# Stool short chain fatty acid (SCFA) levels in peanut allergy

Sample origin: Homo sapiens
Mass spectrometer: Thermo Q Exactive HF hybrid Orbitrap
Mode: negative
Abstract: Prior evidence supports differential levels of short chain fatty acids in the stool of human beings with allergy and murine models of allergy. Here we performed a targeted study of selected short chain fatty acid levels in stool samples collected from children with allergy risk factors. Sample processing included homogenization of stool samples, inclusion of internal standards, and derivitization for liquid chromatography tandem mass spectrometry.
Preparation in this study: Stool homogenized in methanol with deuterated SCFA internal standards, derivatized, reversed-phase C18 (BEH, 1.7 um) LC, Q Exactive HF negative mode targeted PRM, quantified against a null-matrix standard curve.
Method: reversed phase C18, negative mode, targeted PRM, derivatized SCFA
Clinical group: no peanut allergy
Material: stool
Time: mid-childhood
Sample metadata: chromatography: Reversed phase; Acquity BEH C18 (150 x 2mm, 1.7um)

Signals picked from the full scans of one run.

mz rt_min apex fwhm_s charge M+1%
305.9716 6.97 2.0e4 4 - -
266.9241 6.97 1.9e4 66 - -
182.9768 6.97 1.2e4 58 - -
277.8769 6.97 1.1e4 37 - -
159.9811 6.97 9.1e3 2 - -
188.8871 6.97 7.5e3 7 - -
152.0457 6.98 1.4e4 3 - -
453.1304 6.98 1.4e4 2 - -
199.9359 6.98 1.3e4 35 - -
187.9413 6.98 1.1e4 64 - -
190.8879 6.98 9.6e3 40 - -
326.0088 6.98 9.1e3 3 - -
309.8799 6.98 9.1e3 65 - -
297.9009 6.98 8.4e3 8 - -
207.2780 6.98 7.0e3 2 - -
241.8825 6.98 2.1e4 65 - -
247.9238 6.98 1.9e4 65 - -
250.1450 6.98 1.3e4 36 - -
288.9007 6.98 1.2e4 55 - -
150.9820 6.98 1.0e4 10 - -
228.0958 6.98 7.0e3 26 - -
191.9286 6.98 6.6e3 5 - -
213.1601 6.99 1.9e4 4 - -
302.8993 6.99 1.2e4 65 - -
279.9549 6.99 1.2e4 44 - -
216.9369 6.99 1.0e4 3 - -
248.8872 6.99 7.4e3 11 - -
427.8588 6.99 6.3e3 18 - -
166.0138 6.99 4.4e3 13 - -
181.9466 7.00 8.3e3 41 - -
163.9406 7.00 8.2e3 9 - -
237.9245 7.00 7.4e3 3 - -
288.9368 7.00 7.0e3 32 - -
401.8858 7.00 6.4e3 42 - -
248.9095 7.00 4.9e3 4 - -
153.9324 7.00 7.6e3 64 - -
464.8789 7.00 6.4e3 63 - -
300.9025 7.01 1.8e4 195 - -
248.9000 7.01 8.2e3 6 - -
365.8895 7.01 6.4e3 11 - -
154.8977 7.01 5.1e3 31 - -
154.0137 7.01 4.2e3 3 - -
162.0189 7.01 8.1e3 7 - -
325.8625 7.01 7.7e3 11 - -
246.9365 7.01 7.4e3 63 - -
186.0014 7.01 6.1e3 62 - -
172.9365 7.01 5.2e3 10 - -
291.8654 7.01 5.2e3 39 - -
180.9303 7.01 5.1e3 2 - -
161.8933 7.01 4.8e3 54 - -
324.8825 7.01 4.7e3 4 - -
179.0344 7.01 4.5e3 4 - -
240.9109 7.02 1.0e4 64 - -
174.9964 7.02 7.4e3 4 - -
337.8891 7.02 6.1e3 4 - -
417.9256 7.02 5.5e3 62 - -
181.0156 7.02 5.0e3 3 - -
356.9244 7.02 4.3e3 3 - -
186.1130 7.02 4.1e3 2 - -
172.9819 7.02 4.1e3 23 - -
295.8820 7.02 4.1e3 20 - -
202.9180 7.02 7.0e3 62 - -
492.8062 7.02 4.0e3 2 - -
266.9104 7.03 8.4e3 63 - -
185.0426 7.03 7.6e3 65 - -
288.9535 7.03 5.3e3 62 - -
231.0874 7.03 5.2e3 18 - -
169.0499 7.03 4.4e3 10 - -
213.0555 7.03 1.8e4 3 - -
199.8991 7.03 1.0e4 64 - -
181.9371 7.03 6.6e3 32 - -
209.8335 7.03 4.4e3 2 - -
216.9186 7.03 4.3e3 5 - -
369.8614 7.04 5.0e3 60 - -
163.0393 7.04 4.5e3 34 - -
172.9290 7.04 4.1e3 3 - -
301.9185 7.04 1.3e4 65 - -
316.8749 7.04 3.7e3 10 - -
411.8552 7.05 5.0e3 55 - -
231.1237 7.05 4.0e3 3 - -
158.8923 7.05 5.3e3 18 - -
248.8908 7.05 4.5e3 2 - -
222.9061 7.05 3.9e3 4 - -
236.9122 7.05 3.7e3 4 - -
154.9274 7.06 1.7e4 69 - -
274.9605 7.06 4.5e3 4 - -
265.9109 7.06 2.2e4 68 - -
196.9465 7.06 1.5e4 6 - -
229.1080 7.06 1.2e4 21 - -
180.9291 7.06 5.2e3 6 - -
298.9431 7.06 4.4e3 10 - -
319.9839 7.06 4.2e3 8 - -
213.1594 7.07 5.9e3 4 - -
181.0157 7.07 5.6e3 5 - -
264.9095 7.07 4.0e3 6 - -
261.8926 7.07 4.0e3 5 - -
244.8882 7.07 3.9e3 16 - -
174.9965 7.07 7.0e3 5 - -
235.9901 7.07 9.0e3 5 - -
265.8512 7.07 7.5e3 60 - -
197.0813 7.07 4.1e3 2 - -
218.9341 7.08 4.6e3 14 - -
229.1445 7.08 4.3e3 2 - -
192.8899 7.08 3.8e3 7 - -
241.8921 7.09 1.9e4 68 - -
408.0666 7.09 5.1e3 2 - -
320.8865 7.09 4.5e3 26 - -
296.1446 7.09 4.1e3 3 - -
201.1129 7.09 3.9e3 4 - -
442.1486 7.09 2.3e4 3 1 24
235.8633 7.09 7.4e3 3 - -
174.9153 7.09 6.4e3 2 - -
320.0834 7.09 5.5e3 2 - -
294.9152 7.09 5.4e3 62 - -
377.8442 7.09 4.4e3 1 - -
438.8744 7.09 4.3e3 44 - -
248.8922 7.09 4.2e3 2 - -
296.0890 7.09 3.8e3 1 - -
190.9042 7.09 3.7e3 2 - -
440.8898 7.09 6.7e3 57 - -
191.9307 7.09 4.9e3 5 - -
379.9223 7.09 3.8e3 6 - -
356.8310 7.10 8.3e3 47 - -
327.8596 7.10 4.0e3 9 - -
194.9882 7.10 3.8e3 14 - -
391.8973 7.10 3.7e3 13 - -
249.0304 7.11 5.5e3 5 - -
278.9216 7.11 6.2e3 33 - -
207.0508 7.11 5.7e3 61 - -
227.0383 7.11 3.7e3 1 - -
287.0447 7.12 6.6e3 3 - -
293.1259 7.12 6.1e3 3 - -
207.9185 7.12 4.9e3 7 - -
213.9107 7.12 4.6e3 6 - -
172.9290 7.12 4.4e3 5 - -
188.1004 7.12 4.0e3 3 - -
213.9184 7.12 4.0e3 1 - -
420.8417 7.12 1.4e4 67 - -
355.8938 7.12 3.8e3 4 - -
407.1189 7.13 5.9e3 2 - -
248.8910 7.13 5.5e3 11 - -
216.9187 7.13 4.6e3 2 - -
237.9076 7.13 4.3e3 14 - -
340.8865 7.13 4.4e3 17 - -
181.9169 7.13 4.3e3 60 - -
433.8371 7.13 3.8e3 9 - -
342.8252 7.13 3.7e3 5 - -
268.9073 7.14 3.7e3 5 - -
249.0303 7.14 5.3e3 2 - -
390.9018 7.14 4.4e3 5 - -
235.9902 7.15 9.0e3 3 - -
174.9963 7.15 6.8e3 3 - -
181.0156 7.15 5.2e3 3 - -
243.9561 7.15 4.1e3 2 - -
213.9183 7.16 4.0e3 10 - -
215.0922 7.18 3.9e3 21 - -
300.0679 7.19 4.5e3 21 - -
271.1191 7.19 3.8e3 10 - -
291.8748 7.19 3.8e3 5 - -
324.9429 7.19 3.7e3 8 - -
191.9306 7.19 5.4e3 19 - -
249.0307 7.19 4.3e3 3 - -
174.9967 7.19 6.6e3 2 - -
207.9185 7.19 4.9e3 4 - -
181.0158 7.19 4.9e3 2 - -
197.0813 7.21 4.3e3 8 - -
352.0766 7.21 1.2e4 2 - -
324.8825 7.21 4.9e3 12 - -
196.8944 7.21 4.8e3 2 - -
166.0138 7.21 4.6e3 7 - -
173.1177 7.21 4.4e3 18 - -
172.9365 7.21 4.4e3 9 - -
343.8939 7.21 4.2e3 19 - -
180.0409 7.22 2.5e4 3 - -
341.0894 7.22 2.1e4 3 1 20
265.8902 7.22 1.2e4 65 - -
154.9730 7.22 2.2e4 57 - -
180.9296 7.22 5.8e3 10 - -
254.9058 7.22 5.5e3 54 - -
356.8883 7.22 4.5e3 13 - -
387.1151 7.22 3.9e3 7 - -
345.9021 7.22 3.7e3 4 - -
489.8714 7.23 5.5e3 23 - -
249.0301 7.23 5.4e3 4 - -
235.9897 7.23 9.1e3 4 - -
174.9964 7.23 6.6e3 4 - -
332.9324 7.23 4.4e3 14 - -
181.0156 7.24 5.3e3 9 - -
301.9347 7.24 4.6e3 48 - -
365.8894 7.24 5.6e3 5 - -
193.0502 7.24 5.1e3 19 - -
241.1022 7.24 3.8e3 3 - -
271.9246 7.24 3.7e3 5 - -
311.9348 7.24 6.0e3 62 - -
267.8872 7.24 4.4e3 15 - -
342.9479 7.25 3.9e3 3 - -
343.1224 7.26 8.6e3 28 - -
199.9393 7.26 6.0e3 63 - -
390.8924 7.26 4.3e3 2 - -
298.1567 7.26 4.3e3 4 - -
208.9606 7.26 3.9e3 14 - -
223.9020 7.27 7.2e3 58 - -
430.8628 7.27 3.8e3 2 - -
155.9306 7.27 3.8e3 6 - -
162.8927 7.28 1.2e4 66 - -
299.0961 7.28 8.7e3 25 - -
327.8596 7.28 4.0e3 9 - -
204.9366 7.29 3.8e3 15 - -
267.9090 7.29 1.2e4 63 - -
293.1259 7.29 9.5e3 3 - -
407.1190 7.29 8.3e3 3 - -
235.9901 7.30 8.5e3 4 - -
174.9964 7.30 6.4e3 4 - -
373.9056 7.30 4.0e3 4 - -
355.8937 7.30 3.8e3 12 - -
182.0644 7.31 6.7e3 3 - -
249.0300 7.31 4.8e3 4 - -
325.9067 7.31 4.1e3 19 - -
214.1446 7.31 8.4e3 5 - -
443.0939 7.31 4.8e3 2 - -
167.0706 7.31 4.5e3 10 - -
298.1566 7.31 3.8e3 3 - -
252.0991 7.31 4.5e3 1 - -
242.8747 7.32 4.2e3 2 - -
329.1433 7.32 1.7e4 11 1 22
157.8716 7.32 7.7e3 11 - -
362.9693 7.33 2.4e4 4 - -
196.9465 7.33 1.5e4 16 - -
267.0759 7.33 7.3e3 4 - -
302.0398 7.33 7.2e3 4 - -
366.9645 7.33 4.3e3 3 - -
154.0138 7.33 3.9e3 11 - -
363.9776 7.33 3.8e3 3 - -
208.9606 7.33 3.8e3 4 - -
364.9670 7.33 2.0e4 4 - -
179.0456 7.33 1.1e4 3 - -
363.8698 7.33 5.7e3 62 - -
478.9888 7.33 5.1e3 3 - -
364.8783 7.33 4.8e3 26 - -
387.1151 7.33 4.5e3 16 - -
324.9429 7.33 4.0e3 6 - -
334.0661 7.34 1.4e4 4 - -
166.0137 7.34 4.1e3 6 - -
159.8686 7.34 4.0e3 7 - -
276.9223 7.34 3.9e3 9 - -
235.8615 7.34 9.5e3 4 - -
293.0395 7.34 5.3e3 3 - -
169.0499 7.34 4.9e3 15 - -
237.9076 7.34 4.7e3 10 - -
284.9250 7.34 4.1e3 41 - -
322.8933 7.34 3.7e3 5 - -
298.0181 7.35 4.7e3 3 - -
218.9701 7.35 4.3e3 10 - -
296.0211 7.36 1.4e4 3 - -
323.0403 7.36 4.9e3 2 - -
323.9007 7.36 4.9e3 23 - -
374.0375 7.36 1.9e4 3 - -
311.8338 7.36 4.0e3 4 - -
325.9068 7.36 3.9e3 2 - -
186.1130 7.36 3.8e3 5 - -
420.2147 7.37 1.4e4 3 - -
180.9230 7.37 8.8e3 35 - -
236.1040 7.37 4.0e3 2 - -
155.0454 7.37 3.8e3 4 - -
235.8632 7.37 7.4e3 1 - -
365.8895 7.37 5.6e3 22 - -
350.8587 7.37 5.4e3 26 - -
196.9464 7.38 1.3e4 3 - -
235.9904 7.39 8.5e3 4 - -
174.9966 7.39 7.0e3 4 - -
249.0304 7.39 4.9e3 4 - -
181.0158 7.39 4.8e3 4 - -
294.9856 7.39 4.5e3 51 - -
242.8748 7.39 4.1e3 1 - -
332.1214 7.40 5.2e3 4 - -
443.0938 7.40 1.3e4 2 - -
172.9365 7.40 4.3e3 26 - -
243.1238 7.41 5.4e3 35 - -
207.8778 7.41 4.4e3 57 - -
229.1445 7.41 5.0e3 55 - -
191.9308 7.41 4.9e3 11 - -
274.9606 7.42 3.9e3 28 - -
157.8713 7.42 6.4e3 3 - -
321.9428 7.42 5.9e3 27 - -
215.0922 7.42 4.4e3 5 - -
364.1325 7.42 4.0e3 3 - -
340.0224 7.43 7.3e3 3 - -
359.1406 7.43 7.2e3 4 - -
489.8716 7.43 4.0e3 12 - -
155.9307 7.43 3.8e3 14 - -
343.8939 7.44 3.9e3 40 - -
157.8715 7.44 7.5e3 7 - -
174.9153 7.44 5.5e3 2 - -
200.1288 7.44 4.0e3 3 - -
407.1189 7.45 1.9e4 3 - -
207.8365 7.45 1.2e4 61 - -
314.8511 7.45 5.2e3 56 - -
213.9183 7.45 4.5e3 7 - -
342.8251 7.45 4.5e3 5 - -
390.9019 7.45 3.7e3 8 - -
293.1259 7.45 2.4e4 3 1 14
408.1893 7.45 1.2e4 3 - -
249.0305 7.45 5.6e3 4 - -
181.0159 7.45 5.3e3 4 - -
235.9903 7.46 8.8e3 9 - -
174.9967 7.46 6.5e3 4 - -
356.8882 7.46 3.7e3 8 - -
253.0507 7.46 7.4e3 2 - -
196.9465 7.46 1.3e4 8 - -
325.9068 7.46 5.1e3 33 - -
173.1177 7.46 4.1e3 33 - -
241.9137 7.47 5.0e3 60 - -
191.9305 7.47 4.9e3 6 - -
340.8865 7.47 4.6e3 15 - -
196.8944 7.47 3.7e3 18 - -
166.0138 7.48 4.6e3 27 - -
321.1922 7.48 2.1e4 16 - -
178.0252 7.48 1.9e4 3 - -
325.0980 7.49 7.2e3 3 - -
324.0452 7.49 6.6e3 2 - -
439.0909 7.49 6.0e3 2 - -
389.1802 7.49 3.8e3 12 - -
258.0386 7.50 4.1e3 30 - -
169.0499 7.50 4.1e3 5 - -
249.0300 7.50 5.3e3 5 - -
322.1956 7.52 3.7e3 14 - -
235.8633 7.53 6.8e3 1 - -
444.8917 7.53 4.1e3 4 - -
390.8749 7.53 3.9e3 3 - -
327.8596 7.53 3.7e3 8 - -
250.8876 7.54 7.5e3 62 - -
174.9964 7.54 6.5e3 5 - -
181.0155 7.54 5.1e3 5 - -
172.9290 7.54 4.1e3 3 - -
207.9841 7.54 3.9e3 36 - -
304.9179 7.54 7.4e3 25 - -
323.9008 7.54 4.5e3 36 - -
363.0775 7.54 4.4e3 2 - -
378.1676 7.54 3.9e3 2 - -
400.0767 7.55 9.0e3 3 - -
390.9020 7.55 4.5e3 2 - -
263.8897 7.55 3.9e3 5 - -
235.8616 7.56 9.0e3 2 - -
157.8716 7.56 6.8e3 5 - -
436.8776 7.56 6.6e3 62 - -
344.0173 7.56 5.1e3 2 - -
191.9308 7.56 4.4e3 6 - -
363.8763 7.57 3.8e3 7 - -
180.9294 7.57 5.7e3 37 - -
322.8934 7.57 3.9e3 16 - -
209.8335 7.58 5.0e3 52 - -
219.9311 7.58 4.0e3 15 - -
196.9466 7.58 1.5e4 11 - -
235.9903 7.58 8.5e3 4 - -
174.9965 7.58 6.9e3 4 - -
249.0303 7.58 5.6e3 7 - -
181.0157 7.58 5.4e3 7 - -
286.9701 7.58 4.5e3 21 - -
287.9129 7.58 4.3e3 4 - -
213.9184 7.58 4.0e3 8 - -
430.8631 7.58 4.0e3 3 - -
242.8749 7.59 4.0e3 2 - -
377.8442 7.59 4.0e3 16 - -
156.9150 7.59 4.6e3 53 - -
295.8820 7.59 3.7e3 36 - -
196.0247 7.60 4.3e3 3 - -
273.1348 7.61 3.8e3 25 - -
157.8716 7.61 6.6e3 3 - -
229.9372 7.61 6.0e3 62 - -
439.1015 7.61 5.7e3 2 - -
182.8995 7.62 9.2e3 65 - -
200.1289 7.62 3.8e3 6 - -
300.0994 7.63 4.6e3 4 - -
341.9060 7.63 4.6e3 8 - -
371.1366 7.63 5.8e3 3 - -
259.1190 7.63 5.2e3 48 - -
433.8371 7.63 4.4e3 48 - -
266.0787 7.63 4.2e3 3 - -
339.9087 7.64 6.5e3 30 - -
237.9076 7.64 3.9e3 13 - -
235.9905 7.65 8.7e3 3 - -
255.8819 7.65 4.1e3 4 - -
301.1448 7.65 4.1e3 2 - -
257.8194 7.65 3.8e3 10 - -
174.9965 7.65 6.5e3 3 - -
240.0449 7.66 7.8e3 4 - -
255.9220 7.66 6.4e3 61 - -
154.0138 7.66 4.4e3 40 - -
368.8901 7.66 1.4e4 65 - -
268.9073 7.66 3.8e3 20 - -
171.8313 7.67 4.0e3 9 - -
255.8223 7.68 4.4e3 25 - -
370.8869 7.68 6.6e3 34 - -
157.8715 7.68 8.1e3 4 - -
291.8654 7.68 4.4e3 17 - -
385.1696 7.69 5.3e3 3 - -
257.1033 7.69 4.1e3 4 - -
192.8899 7.69 3.7e3 2 - -
355.8937 7.69 3.7e3 5 - -
228.9940 7.70 1.3e4 40 - -
